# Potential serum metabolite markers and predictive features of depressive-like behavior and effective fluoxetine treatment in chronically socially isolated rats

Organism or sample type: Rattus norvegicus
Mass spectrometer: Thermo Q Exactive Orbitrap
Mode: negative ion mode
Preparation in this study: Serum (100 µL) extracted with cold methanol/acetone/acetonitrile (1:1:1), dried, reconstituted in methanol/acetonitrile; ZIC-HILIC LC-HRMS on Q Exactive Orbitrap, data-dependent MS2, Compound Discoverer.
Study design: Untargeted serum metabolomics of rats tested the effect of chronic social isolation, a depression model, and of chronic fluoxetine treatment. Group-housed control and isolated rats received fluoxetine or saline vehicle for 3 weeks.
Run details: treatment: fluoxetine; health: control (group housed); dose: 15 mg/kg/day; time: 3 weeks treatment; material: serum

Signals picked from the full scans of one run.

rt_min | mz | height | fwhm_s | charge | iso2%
0.32 | 118.905 | 1.6e5 | 25 | - | -
0.37 | 89.028 | 4.8e4 | 32 | - | -
0.55 | 92.035 | 1.6e5 | 21 | - | -
0.61 | 96.923 | 8.8e3 | 42 | - | -
0.67 | 138.032 | 3.1e4 | 25 | - | -
0.67 | 89.048 | 1.4e4 | 28 | - | -
0.79 | 144.925 | 1.0e5 | 24 | - | -
0.85 | 79.957 | 1.8e5 | 17 | - | -
0.90 | 353.213 | 2.7e5 | 17 | - | -
0.90 | 110.977 | 1.9e5 | 20 | - | -
0.90 | 161.015 | 2.5e4 | 20 | - | -
0.90 | 82.946 | 1.5e4 | 24 | - | -
0.96 | 162.983 | 2.1e5 | 17 | - | -
0.96 | 151.114 | 2.0e5 | 17 | - | -
0.96 | 183.103 | 1.7e5 | 20 | - | -
0.96 | 155.073 | 1.1e5 | 24 | - | -
0.96 | 141.017 | 6.1e4 | 27 | - | -
0.96 | 162.030 | 3.0e4 | 17 | - | -
1.01 | 132.869 | 4.3e5 | 13 | - | -
1.01 | 123.083 | 3.8e5 | 17 | - | -
1.01 | 121.031 | 3.2e5 | 13 | - | -
1.01 | 86.000 | 3.1e5 | 13 | - | -
1.01 | 158.083 | 2.6e5 | 13 | - | -
1.01 | 231.932 | 2.6e5 | 13 | - | -
1.01 | 115.041 | 2.3e5 | 20 | - | -
1.01 | 157.052 | 2.3e5 | 20 | - | -
1.01 | 145.052 | 1.9e5 | 17 | - | -
1.01 | 255.160 | 1.8e5 | 17 | - | -
1.01 | 477.323 | 9.7e4 | 24 | - | -
1.01 | 130.089 | 9.7e4 | 24 | - | -
1.01 | 237.113 | 8.8e4 | 27 | - | -
1.01 | 161.046 | 8.4e4 | 13 | - | -
1.01 | 241.145 | 8.4e4 | 13 | - | -
1.01 | 239.129 | 8.4e4 | 13 | - | -
1.01 | 269.176 | 7.9e4 | 17 | - | -
1.01 | 211.135 | 7.4e4 | 20 | - | -
1.01 | 251.129 | 6.8e4 | 17 | - | -
1.01 | 151.052 | 5.3e4 | 13 | - | -
1.01 | 122.026 | 5.0e4 | 20 | - | -
1.01 | 198.024 | 4.9e4 | 24 | - | -
1.01 | 155.875 | 4.8e4 | 34 | - | -
1.01 | 187.943 | 4.3e4 | 24 | - | -
1.01 | 389.270 | 4.1e4 | 24 | - | -
1.01 | 165.907 | 3.9e4 | 17 | - | -
1.07 | 291.066 | 3.9e5 | 14 | - | -
1.07 | 345.051 | 3.5e5 | 17 | - | -
1.07 | 66.010 | 3.3e5 | 10 | - | -
1.07 | 118.905 | 3.0e5 | 17 | - | -
1.07 | 116.908 | 2.8e5 | 17 | - | -
1.07 | 103.041 | 2.8e5 | 27 | - | -
1.07 | 92.035 | 2.5e5 | 17 | - | -
1.07 | 885.550 | 2.3e5 | 10 | - | -
1.07 | 128.934 | 2.2e5 | 17 | - | -
1.07 | 75.009 | 1.5e5 | 14 | - | -
1.07 | 131.036 | 1.5e5 | 20 | - | -
1.07 | 201.803 | 1.4e5 | 17 | - | -
1.07 | 135.972 | 1.2e5 | 14 | - | -
1.07 | 128.037 | 9.3e4 | 17 | - | -
1.07 | 120.903 | 9.1e4 | 24 | - | -
1.07 | 87.046 | 8.4e4 | 10 | - | -
1.07 | 857.518 | 7.4e4 | 10 | - | -
1.07 | 117.021 | 6.8e4 | 20 | - | -
1.07 | 160.898 | 6.5e4 | 24 | - | -
1.07 | 71.014 | 5.1e4 | 24 | - | -
1.07 | 129.021 | 4.6e4 | 20 | - | -
1.07 | 178.881 | 3.5e4 | 38 | - | -
1.13 | 134.896 | 3.6e5 | 17 | - | -
1.13 | 96.010 | 2.5e5 | 14 | - | -
1.13 | 372.070 | 1.8e5 | 21 | - | -
1.13 | 116.930 | 1.8e5 | 31 | - | -
1.13 | 146.967 | 1.8e5 | 17 | - | -
1.13 | 166.015 | 7.5e4 | 14 | - | -
1.13 | 240.101 | 4.4e4 | 14 | - | -
1.13 | 135.896 | 3.9e4 | 10 | - | -
1.13 | 250.130 | 2.8e4 | 14 | - | -
1.18 | 311.223 | 4.4e5 | 10 | - | -
1.18 | 138.021 | 1.9e5 | 27 | - | -
1.18 | 172.041 | 1.2e5 | 21 | - | -
1.18 | 204.125 | 8.5e4 | 14 | - | -
1.18 | 281.099 | 5.5e4 | 17 | - | -
1.18 | 267.119 | 3.6e4 | 14 | - | -
1.18 | 254.080 | 2.9e4 | 14 | - | -
1.18 | 161.915 | 1.3e4 | 14 | - | -
1.24 | 157.067 | 2.4e5 | 34 | - | -
1.24 | 121.031 | 2.4e5 | 14 | - | -
1.24 | 137.098 | 1.4e5 | 10 | - | -
1.24 | 183.103 | 1.2e5 | 17 | - | -
1.24 | 173.119 | 6.3e4 | 24 | - | -
1.24 | 421.226 | 3.9e4 | 14 | - | -
1.24 | 221.013 | 2.7e4 | 14 | - | -
1.24 | 63.993 | 2.5e4 | 24 | - | -
1.24 | 61.990 | 2.2e4 | 14 | - | -
1.24 | 118.017 | 2.0e4 | 17 | - | -
1.24 | 412.197 | 1.6e4 | 14 | - | -
1.30 | 179.072 | 1.5e5 | 13 | - | -
1.30 | 216.933 | 1.5e5 | 10 | - | -
1.30 | 195.030 | 1.3e5 | 10 | - | -
1.30 | 299.259 | 5.9e4 | 17 | - | -
1.30 | 62.985 | 1.7e4 | 17 | - | -
1.30 | 126.906 | 1.6e4 | 17 | - | -
1.36 | 201.114 | 3.6e5 | 10 | - | -
1.36 | 153.057 | 3.5e5 | 13 | - | -
1.36 | 271.228 | 2.9e5 | 13 | - | -
1.36 | 143.072 | 2.6e5 | 10 | - | -
1.36 | 145.088 | 1.1e5 | 17 | - | -
1.36 | 199.098 | 9.2e4 | 10 | - | -
1.36 | 225.114 | 8.4e4 | 13 | - | -
1.36 | 227.129 | 7.0e4 | 13 | - | -
1.36 | 61.986 | 6.7e4 | 20 | - | -
1.36 | 430.208 | 6.0e4 | 10 | - | -
1.36 | 122.026 | 4.1e4 | 13 | - | -
1.41 | 83.025 | 2.5e5 | 19 | - | -
1.41 | 121.011 | 2.2e5 | 10 | - | -
1.41 | 367.212 | 1.9e5 | 13 | - | -
1.41 | 351.217 | 1.8e5 | 13 | - | -
1.41 | 233.013 | 1.7e5 | 13 | - | -
1.41 | 375.217 | 1.5e5 | 10 | - | -
1.41 | 127.041 | 1.2e5 | 17 | - | -
1.41 | 125.930 | 1.1e5 | 13 | - | -
1.41 | 235.028 | 1.1e5 | 13 | - | -
1.41 | 369.228 | 1.1e5 | 13 | - | -
1.41 | 143.109 | 7.5e4 | 13 | - | -
1.41 | 213.114 | 7.1e4 | 10 | - | -
1.41 | 141.017 | 6.4e4 | 10 | - | -
1.47 | 143.036 | 1.3e5 | 26 | - | -
1.52 | 132.869 | 3.4e5 | 23 | - | -
1.52 | 121.031 | 2.2e5 | 19 | - | -
1.52 | 134.866 | 1.5e5 | 39 | - | -
1.57 | 186.046 | 4.2e5 | 20 | - | -
1.57 | 120.902 | 3.7e5 | 10 | - | -
1.57 | 128.037 | 2.9e5 | 13 | - | -
1.57 | 79.955 | 1.9e5 | 20 | - | -
1.57 | 156.068 | 1.8e5 | 16 | - | -
1.57 | 163.041 | 1.8e5 | 20 | - | -
1.57 | 195.811 | 1.6e5 | 23 | - | -
1.57 | 171.067 | 1.6e5 | 19 | - | -
1.63 | 160.041 | 3.7e5 | 10 | - | -
1.63 | 89.035 | 3.6e5 | 10 | - | -
1.63 | 160.898 | 2.0e5 | 13 | - | -
1.63 | 162.895 | 1.6e5 | 19 | - | -
1.63 | 215.093 | 6.4e4 | 23 | - | -
1.63 | 162.840 | 5.9e4 | 16 | - | -
1.68 | 89.003 | 4.3e5 | 20 | - | -
1.68 | 230.104 | 2.8e5 | 10 | - | -
1.68 | 212.003 | 2.5e5 | 13 | - | -
1.68 | 134.896 | 2.4e5 | 33 | - | -
1.68 | 203.093 | 7.7e4 | 19 | - | -
1.68 | 199.806 | 6.3e4 | 23 | - | -
1.68 | 72.993 | 6.1e4 | 26 | - | -
1.74 | 126.937 | 3.1e5 | 36 | - | -
1.74 | 197.808 | 1.3e5 | 26 | - | -
1.74 | 136.893 | 8.4e4 | 46 | - | -
1.74 | 142.052 | 8.2e4 | 20 | - | -
1.74 | 201.039 | 5.6e4 | 13 | - | -
1.74 | 130.931 | 4.9e4 | 29 | - | -
1.79 | 204.982 | 3.5e5 | 20 | - | -
1.79 | 329.070 | 2.3e5 | 13 | - | -
1.79 | 265.075 | 2.2e5 | 13 | - | -
1.79 | 188.950 | 1.8e5 | 26 | - | -
1.79 | 303.081 | 1.3e5 | 13 | - | -
1.79 | 324.000 | 1.2e5 | 30 | - | -
1.79 | 101.025 | 1.0e5 | 17 | - | -
1.79 | 134.977 | 8.1e4 | 10 | - | -
1.79 | 231.069 | 7.0e4 | 23 | - | -
1.79 | 115.022 | 4.9e4 | 13 | - | -
1.85 | 189.078 | 2.5e5 | 13 | - | -
1.85 | 337.039 | 1.8e5 | 13 | - | -
1.85 | 100.935 | 1.3e5 | 39 | - | -
1.85 | 216.088 | 1.3e5 | 13 | - | -
1.85 | 115.922 | 7.6e4 | 17 | - | -
1.85 | 159.031 | 4.0e4 | 20 | - | -
1.90 | 161.047 | 3.8e5 | 13 | - | -
1.96 | 359.110 | 4.8e5 | 10 | - | -
1.96 | 207.013 | 3.7e5 | 13 | - | -
1.96 | 288.092 | 1.3e5 | 17 | - | -
1.96 | 199.008 | 1.3e5 | 13 | - | -
1.96 | 258.044 | 4.2e4 | 20 | - | -
2.01 | 429.195 | 3.5e5 | 16 | 1 | -
2.01 | 216.945 | 3.0e5 | 13 | - | -
2.01 | 247.028 | 2.7e5 | 20 | 1 | -
2.01 | 117.015 | 2.7e5 | 13 | - | -
2.01 | 73.028 | 2.0e5 | 16 | - | -
2.01 | 243.033 | 1.5e5 | 13 | - | -
2.01 | 73.032 | 1.5e5 | 13 | - | -
2.01 | 231.033 | 1.4e5 | 13 | - | -
2.01 | 117.054 | 1.2e5 | 10 | - | -
2.01 | 152.987 | 1.0e5 | 10 | - | -
2.01 | 191.998 | 9.4e4 | 13 | - | -
2.01 | 177.024 | 7.2e4 | 13 | - | -
2.01 | 289.038 | 6.8e4 | 13 | - | -
2.01 | 373.132 | 6.1e4 | 16 | - | -
2.01 | 155.875 | 4.9e4 | 10 | - | -
2.01 | 353.034 | 3.8e4 | 16 | - | -
2.07 | 172.955 | 2.6e5 | 13 | - | -
2.07 | 75.009 | 2.2e5 | 36 | - | -
2.07 | 89.003 | 1.8e5 | 20 | - | -
2.07 | 236.096 | 7.1e4 | 16 | - | -
2.07 | 274.039 | 4.6e4 | 16 | - | -
2.07 | 213.039 | 4.5e4 | 13 | - | -
2.07 | 257.947 | 4.5e4 | 13 | - | -
2.07 | 361.117 | 3.9e4 | 16 | - | -
2.07 | 886.553 | 2.2e4 | 49 | - | -
2.12 | 201.998 | 5.6e4 | 26 | - | -
2.12 | 89.037 | 4.7e4 | 49 | - | -
2.12 | 117.007 | 3.4e4 | 20 | - | -
2.12 | 169.049 | 2.7e4 | 16 | - | -
2.12 | 857.519 | 2.1e4 | 16 | - | -
2.18 | 250.072 | 2.4e5 | 13 | 1 | -
2.18 | 653.301 | 8.2e4 | 16 | - | -
2.18 | 280.921 | 2.9e4 | 36 | - | -
2.23 | 190.036 | 1.9e5 | 10 | - | -
2.23 | 197.809 | 1.3e5 | 36 | - | -
2.23 | 66.010 | 1.3e5 | 43 | - | -
2.23 | 74.025 | 1.2e5 | 13 | - | -
2.23 | 173.027 | 6.1e4 | 16 | - | -
2.23 | 158.902 | 5.9e4 | 16 | - | -
2.23 | 309.007 | 5.3e4 | 13 | - | -
2.23 | 361.151 | 4.6e4 | 10 | - | -
2.23 | 174.979 | 1.8e4 | 10 | - | -
2.28 | 216.982 | 1.6e5 | 13 | - | -
2.28 | 89.002 | 9.8e4 | 26 | - | -
2.28 | 195.811 | 9.3e4 | 36 | - | -
2.28 | 248.060 | 5.5e4 | 13 | - | -
2.28 | 199.806 | 5.3e4 | 43 | - | -
2.28 | 320.117 | 4.8e4 | 26 | - | -
2.28 | 333.155 | 4.8e4 | 13 | - | -
2.28 | 162.840 | 4.0e4 | 53 | - | -
2.28 | 231.068 | 3.3e4 | 27 | - | -
2.28 | 149.025 | 1.8e4 | 17 | - | -
2.28 | 158.008 | 1.7e4 | 33 | - | -
2.28 | 141.925 | 1.4e4 | 50 | - | -
2.28 | 121.006 | 1.4e4 | 33 | - | -
2.34 | 96.961 | 9.4e4 | 13 | - | -
2.34 | 231.033 | 9.2e4 | 10 | - | -
2.34 | 99.046 | 4.9e4 | 17 | - | -
2.34 | 415.179 | 2.5e4 | 16 | - | -
2.40 | 135.046 | 4.0e5 | 10 | - | -
2.40 | 217.053 | 2.6e5 | 10 | - | -
2.40 | 171.013 | 2.4e5 | 10 | - | -
2.40 | 119.051 | 8.5e4 | 10 | - | -
2.40 | 290.106 | 3.9e4 | 10 | - | -
2.40 | 79.957 | 3.9e4 | 13 | - | -
2.40 | 135.896 | 3.4e4 | 40 | - | -
2.40 | 190.052 | 3.3e4 | 13 | - | -
2.40 | 105.962 | 3.0e4 | 23 | - | -
2.40 | 248.023 | 2.1e4 | 13 | - | -
2.40 | 114.937 | 1.8e4 | 23 | - | -
2.40 | 218.104 | 1.3e4 | 27 | - | -
2.40 | 201.803 | 1.0e4 | 23 | - | -
2.45 | 251.059 | 1.4e5 | 13 | 1 | -
2.45 | 215.104 | 1.4e5 | 10 | - | -
2.45 | 202.073 | 9.1e4 | 17 | - | -
2.45 | 311.023 | 7.7e4 | 10 | - | -
2.45 | 259.130 | 7.6e4 | 10 | - | -
2.45 | 186.046 | 4.7e4 | 30 | - | -
2.45 | 239.060 | 3.5e4 | 13 | - | -
2.45 | 385.150 | 2.6e4 | 30 | - | -
2.45 | 301.111 | 2.1e4 | 13 | - | -
2.45 | 79.955 | 1.2e4 | 20 | - | -
2.51 | 146.047 | 4.6e5 | 13 | - | -
2.51 | 108.047 | 1.2e5 | 13 | - | -
2.51 | 116.052 | 9.9e4 | 17 | - | -
2.51 | 363.076 | 9.3e4 | 13 | - | -
2.51 | 119.036 | 7.0e4 | 10 | - | -
2.51 | 169.019 | 5.8e4 | 13 | - | -
2.51 | 491.228 | 3.8e4 | 13 | - | -
2.51 | 249.098 | 2.3e4 | 40 | - | -
2.51 | 258.008 | 2.1e4 | 13 | - | -
2.51 | 201.039 | 1.5e4 | 17 | - | -
2.51 | 246.098 | 1.1e4 | 23 | - | -
2.56 | 635.453 | 3.3e5 | 13 | 1 | -
2.56 | 187.043 | 1.7e5 | 36 | - | -
2.56 | 102.021 | 1.3e5 | 23 | - | -
2.56 | 74.025 | 5.0e4 | 10 | - | -
2.56 | 698.449 | 4.4e4 | 13 | - | -
2.56 | 160.843 | 3.8e4 | 43 | - | -
2.56 | 262.987 | 3.8e4 | 10 | - | -
2.56 | 159.067 | 2.7e4 | 43 | - | -
2.56 | 98.026 | 2.4e4 | 13 | - | -
2.56 | 148.992 | 2.4e4 | 33 | - | -
2.56 | 275.023 | 2.2e4 | 13 | - | -
2.56 | 338.110 | 1.8e4 | 13 | - | -
2.56 | 354.138 | 1.6e4 | 20 | - | -
2.56 | 179.039 | 1.6e4 | 23 | - | -
2.56 | 89.040 | 1.3e4 | 53 | - | -
2.62 | 670.418 | 1.9e5 | 13 | 1 | -
2.62 | 210.024 | 1.4e5 | 13 | - | -
2.62 | 233.103 | 1.1e5 | 13 | - | -
2.62 | 136.893 | 8.4e4 | 36 | - | -
2.62 | 496.273 | 6.4e4 | 20 | - | -
2.62 | 633.438 | 5.9e4 | 13 | - | -
2.62 | 356.154 | 4.9e4 | 17 | - | -
2.62 | 203.020 | 3.9e4 | 13 | - | -
2.62 | 218.013 | 3.2e4 | 23 | - | -
2.67 | 233.013 | 4.4e5 | 17 | 1 | -
2.67 | 256.065 | 4.0e5 | 17 | 1 | -
2.67 | 142.052 | 2.8e5 | 20 | 1 | -
2.67 | 71.014 | 2.2e5 | 23 | - | -
2.67 | 290.063 | 1.7e5 | 13 | - | -
2.67 | 273.065 | 1.5e5 | 13 | - | -
2.67 | 605.406 | 1.2e5 | 13 | 1 | -
2.67 | 188.950 | 9.9e4 | 49 | - | -
2.67 | 697.418 | 9.4e4 | 10 | - | -
2.67 | 89.048 | 9.0e4 | 30 | - | -
2.67 | 205.036 | 7.8e4 | 20 | - | -
2.67 | 111.021 | 7.1e4 | 13 | - | -
2.67 | 204.088 | 5.1e4 | 13 | - | -
2.67 | 236.060 | 3.0e4 | 13 | - | -
2.67 | 395.008 | 2.8e4 | 17 | - | -
2.67 | 184.062 | 2.5e4 | 13 | - | -
2.67 | 345.101 | 2.1e4 | 30 | - | -
2.67 | 153.057 | 1.7e4 | 13 | - | -
2.73 | 642.386 | 4.3e5 | 13 | 1 | 13
2.73 | 615.367 | 4.1e5 | 13 | 1 | 32
2.73 | 134.896 | 3.0e5 | 36 | - | -
2.73 | 126.937 | 2.6e5 | 13 | - | -
2.73 | 145.063 | 1.9e5 | 10 | - | -
2.73 | 225.062 | 2.0e4 | 92 | - | -
2.73 | 89.042 | 1.7e4 | 49 | - | -
2.73 | 309.101 | 1.6e4 | 23 | - | -
2.73 | 343.140 | 1.4e4 | 46 | - | -
2.73 | 116.922 | 1.0e4 | 23 | - | -
2.78 | 86.000 | 2.8e5 | 40 | - | -
2.78 | 189.058 | 2.5e5 | 13 | - | -
2.78 | 252.088 | 2.4e5 | 13 | - | -
2.78 | 577.374 | 2.1e5 | 13 | 1 | -
2.78 | 165.024 | 1.7e5 | 20 | - | -
2.78 | 177.041 | 1.3e5 | 16 | - | -
2.78 | 168.068 | 1.1e5 | 13 | - | -
2.78 | 587.335 | 1.1e5 | 10 | - | -
2.78 | 400.050 | 1.1e5 | 10 | - | -
2.78 | 105.021 | 8.1e4 | 23 | - | -
2.78 | 174.078 | 7.7e4 | 16 | - | -
2.78 | 124.078 | 7.2e4 | 16 | - | -
2.78 | 145.052 | 7.1e4 | 33 | - | -
2.78 | 188.062 | 5.1e4 | 13 | - | -
2.78 | 89.014 | 4.9e4 | 30 | - | -
2.78 | 203.057 | 4.3e4 | 46 | - | -
2.78 | 119.027 | 3.4e4 | 23 | - | -
2.78 | 306.995 | 3.3e4 | 13 | - | -
2.78 | 262.002 | 3.1e4 | 13 | - | -
2.78 | 275.114 | 2.4e4 | 20 | - | -
2.78 | 389.218 | 2.2e4 | 13 | - | -
2.78 | 88.005 | 1.9e4 | 33 | - | -
2.78 | 99.010 | 1.2e4 | 23 | - | -
2.84 | 217.018 | 3.7e5 | 16 | 1 | -
2.84 | 243.064 | 2.1e5 | 13 | - | -
2.84 | 202.073 | 1.9e5 | 13 | - | -
2.84 | 708.433 | 1.6e5 | 10 | - | -
2.84 | 253.093 | 1.1e5 | 20 | - | -
2.84 | 161.023 | 9.2e4 | 13 | - | -
2.84 | 234.062 | 8.7e4 | 16 | - | -
2.84 | 160.898 | 7.3e4 | 36 | - | -
2.84 | 549.343 | 6.0e4 | 13 | - | -
2.84 | 398.101 | 5.6e4 | 16 | - | -
2.84 | 244.046 | 4.7e4 | 16 | - | -
2.84 | 89.036 | 3.5e4 | 46 | - | -
2.84 | 232.976 | 3.0e4 | 20 | - | -
2.84 | 156.997 | 2.6e4 | 13 | - | -
2.84 | 172.041 | 2.6e4 | 46 | - | -
2.84 | 353.200 | 1.2e4 | 26 | - | -
2.84 | 189.951 | 1.0e4 | 43 | - | -
2.89 | 680.402 | 2.8e5 | 10 | 1 | -
2.89 | 347.117 | 2.4e5 | 16 | 1 | -
2.89 | 164.013 | 2.0e5 | 20 | - | -
2.89 | 494.258 | 1.8e5 | 13 | 1 | -
2.89 | 611.069 | 1.1e5 | 13 | - | -
2.89 | 247.028 | 1.1e5 | 13 | - | -
2.89 | 200.021 | 9.7e4 | 13 | - | -
2.89 | 255.992 | 7.9e4 | 10 | - | -
2.89 | 166.010 | 6.7e4 | 20 | - | -
2.89 | 153.020 | 6.4e4 | 23 | - | -
2.89 | 806.416 | 5.4e4 | 13 | - | -
2.89 | 778.384 | 5.2e4 | 13 | - | -
2.89 | 231.062 | 4.2e4 | 13 | - | -
2.89 | 352.122 | 4.0e4 | 16 | - | -
2.89 | 151.041 | 3.9e4 | 56 | - | -
2.89 | 293.077 | 3.7e4 | 13 | - | -
2.89 | 133.047 | 3.3e4 | 16 | - | -
2.89 | 292.122 | 3.3e4 | 20 | - | -
2.89 | 149.062 | 3.0e4 | 13 | - | -
2.89 | 196.023 | 2.6e4 | 16 | - | -
2.89 | 268.963 | 2.5e4 | 20 | - | -
2.89 | 362.164 | 2.3e4 | 23 | - | -
2.89 | 427.197 | 1.6e4 | 29 | - | -
2.89 | 153.032 | 1.4e4 | 56 | - | -
2.89 | 144.961 | 1.3e4 | 33 | - | -
2.95 | 464.301 | 3.4e5 | 13 | 1 | -
2.95 | 279.060 | 2.3e5 | 16 | 1 | -
2.95 | 187.026 | 2.2e5 | 16 | - | -
2.95 | 134.039 | 2.2e5 | 16 | - | -
2.95 | 208.065 | 1.7e5 | 16 | - | -
2.95 | 133.031 | 1.5e5 | 16 | - | -
2.95 | 227.961 | 1.2e5 | 16 | - | -
2.95 | 456.060 | 1.1e5 | 16 | - | -
2.95 | 178.028 | 9.6e4 | 13 | - | -
2.95 | 108.047 | 6.7e4 | 16 | - | -
2.95 | 263.092 | 5.6e4 | 13 | - | -
2.95 | 188.057 | 5.1e4 | 13 | - | -
2.95 | 248.077 | 4.6e4 | 26 | - | -
